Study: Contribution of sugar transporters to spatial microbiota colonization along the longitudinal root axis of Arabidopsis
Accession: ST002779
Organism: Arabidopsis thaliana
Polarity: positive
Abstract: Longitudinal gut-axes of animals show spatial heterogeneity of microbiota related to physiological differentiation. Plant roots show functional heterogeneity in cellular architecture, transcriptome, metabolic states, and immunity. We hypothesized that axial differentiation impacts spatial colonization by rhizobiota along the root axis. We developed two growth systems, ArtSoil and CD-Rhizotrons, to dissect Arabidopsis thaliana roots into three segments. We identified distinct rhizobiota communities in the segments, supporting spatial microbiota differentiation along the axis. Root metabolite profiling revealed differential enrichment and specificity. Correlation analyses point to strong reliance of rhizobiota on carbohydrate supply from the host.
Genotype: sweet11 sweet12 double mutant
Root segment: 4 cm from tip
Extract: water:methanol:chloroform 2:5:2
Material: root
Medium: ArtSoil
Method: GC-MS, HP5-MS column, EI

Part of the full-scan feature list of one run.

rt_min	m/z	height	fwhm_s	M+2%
11.11	213.1	2.2e4	2	-
11.11	127.1	1.7e4	2	-
11.11	129.0	1.5e4	2	-
11.11	229.1	1.3e4	2	-
11.11	109.1	1.1e4	2	-
11.23	176.1	2.3e4	2	11
11.23	217.1	1.2e4	2	-
11.25	232.1	2.6e5	2	9
11.25	218.1	4.8e4	2	11
11.25	100.1	3.8e4	2	7
11.25	202.1	2.1e4	2	26
11.25	188.1	2.0e4	2	-
11.25	117.0	1.1e4	2	18
11.25	73.1	1.2e5	3	-
11.27	156.1	3.7e5	2	5
11.27	258.1	4.3e4	2	10
11.27	230.1	3.1e4	2	-
11.28	84.1	1.7e4	2	-
11.33	216.1	1.2e4	2	-
11.33	174.1	2.2e5	2	8
11.33	304.1	6.8e4	2	14
11.33	73.1	5.2e4	2	-
11.33	86.0	1.6e4	2	-
11.33	246.1	1.1e4	2	13
11.39	159.0	2.1e4	2	7
11.39	173.1	6.3e4	2	7
11.39	73.1	5.6e4	2	-
11.39	155.1	4.6e4	2	-
11.39	97.1	4.4e4	2	20
11.39	117.0	2.9e4	2	11
11.39	229.1	2.4e4	2	-
11.39	245.2	2.1e4	2	7
11.39	231.1	1.9e4	2	8
11.39	83.1	1.9e4	2	-
11.39	157.0	1.9e4	2	-
11.39	213.1	1.7e4	2	-
11.39	111.1	1.3e4	2	28
11.39	115.1	1.3e4	2	-
11.39	143.0	1.2e4	2	-
11.39	139.1	1.2e4	2	22
